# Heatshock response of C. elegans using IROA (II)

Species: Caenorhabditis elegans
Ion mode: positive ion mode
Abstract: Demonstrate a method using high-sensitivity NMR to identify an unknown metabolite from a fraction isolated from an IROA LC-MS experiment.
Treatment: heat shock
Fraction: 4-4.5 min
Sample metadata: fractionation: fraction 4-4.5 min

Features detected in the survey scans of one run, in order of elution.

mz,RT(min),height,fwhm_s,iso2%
495.3277,12.23,1.5e6,5,-
298.2741,12.23,7.6e5,3,-
515.3949,12.23,6.4e5,5,-
457.3038,12.23,5.3e5,3,-
421.2327,12.23,5.2e5,3,-
498.4002,12.25,2.7e6,20,5
237.1850,12.25,8.7e5,3,-
508.3038,12.25,6.8e5,5,-
509.3071,12.25,7.5e5,5,-
219.1744,12.26,6.7e5,3,-
338.2228,12.26,6.1e5,3,-
288.2071,12.26,5.2e5,3,-
163.0754,12.27,2.5e6,4,-
360.1806,12.27,1.1e6,4,-
410.3477,12.29,5.2e6,23,3
454.3740,12.29,3.9e6,22,4
415.3032,12.29,6.5e5,23,-
295.2268,12.30,2.0e6,3,-
322.2953,12.31,7.1e5,10,-
366.3215,12.33,5.6e6,21,3
371.2770,12.33,6.5e5,19,-
349.2949,12.34,1.3e6,19,-
416.2909,12.34,1.1e6,5,-
517.4016,12.35,6.4e5,6,-
604.2390,12.36,4.0e6,3,8
609.1945,12.36,1.6e6,4,7
402.3579,12.36,1.4e6,8,-
298.2741,12.36,8.8e5,4,-
313.1434,12.39,1.6e6,3,-
378.3215,12.42,1.7e6,24,-
127.1118,12.43,5.1e5,3,-
466.3741,12.46,7.1e5,26,-
422.3477,12.50,1.1e6,26,-
416.2908,12.50,5.6e5,3,-
332.3312,12.54,7.1e5,7,-
281.1537,12.55,5.1e5,3,-
410.3478,12.55,1.1e6,6,-
366.3216,12.58,1.3e6,6,-
732.5471,12.58,8.2e5,13,-
334.2952,12.58,5.8e5,25,-
361.2222,12.58,4.8e5,3,-
212.1435,12.60,4.7e5,3,-
279.1592,12.62,5.5e6,6,2
149.0234,12.62,2.9e6,5,-
205.0860,12.62,1.9e6,4,-
190.0499,12.62,5.7e5,6,-
301.1411,12.62,5.2e5,5,-
688.5208,12.63,1.4e6,13,9
644.4946,12.64,2.6e6,13,-
810.5576,12.69,5.1e5,4,-
600.4684,12.70,4.4e6,13,7
776.6648,12.71,7.4e5,137,-
372.3474,12.71,6.3e5,7,-
766.5316,12.75,8.5e5,4,14
454.3741,12.77,5.2e5,4,-
722.5055,12.80,1.3e6,5,-
410.3479,12.80,5.2e5,5,-
322.2954,12.82,5.2e5,5,-
831.7895,12.83,5.1e5,128,-
284.3313,12.84,2.4e6,11,-
678.4792,12.84,2.3e6,5,10
473.3451,12.84,1.1e6,15,-
811.7836,12.84,6.1e5,132,-
285.3347,12.86,5.2e5,10,-
429.3189,12.88,2.8e6,15,-
407.3367,12.88,1.0e6,15,-
452.3948,12.88,5.0e5,17,-
267.1745,12.89,6.6e5,4,-
634.4530,12.90,3.4e6,5,9
508.3406,12.90,1.2e6,6,-
113.0962,12.90,8.5e5,4,-
382.3435,12.91,9.2e5,14,-
385.2926,12.92,3.5e6,15,3
319.2845,12.92,2.9e6,14,2
408.3687,12.92,1.3e6,14,-
341.2665,12.92,1.1e6,14,-
509.3438,12.93,1.5e6,6,23
531.4175,12.93,6.9e5,6,-
530.4144,12.93,6.3e5,7,-
532.4208,12.93,5.9e5,6,-
529.4109,12.93,5.0e5,6,-
492.3640,12.93,4.9e5,18,-
590.4270,12.95,4.5e6,5,7
228.2325,12.96,6.4e5,4,-
368.3163,12.99,5.6e5,3,-
546.4006,13.00,5.3e6,5,7
267.1744,13.03,7.7e5,4,-
324.2898,13.05,8.9e5,3,-
507.3295,13.05,5.5e5,5,-
458.3477,13.07,4.7e6,5,5
448.3377,13.07,9.0e5,18,-
463.3032,13.07,5.6e5,5,-
209.1901,13.09,5.8e5,8,-
414.3215,13.10,3.1e6,5,5
419.2769,13.10,5.8e5,5,-
375.2508,13.10,4.8e5,5,-
370.2953,13.11,2.2e6,5,-
470.3508,13.11,7.3e5,19,-
834.6151,13.13,6.3e5,20,14
436.3635,13.14,4.9e5,36,-
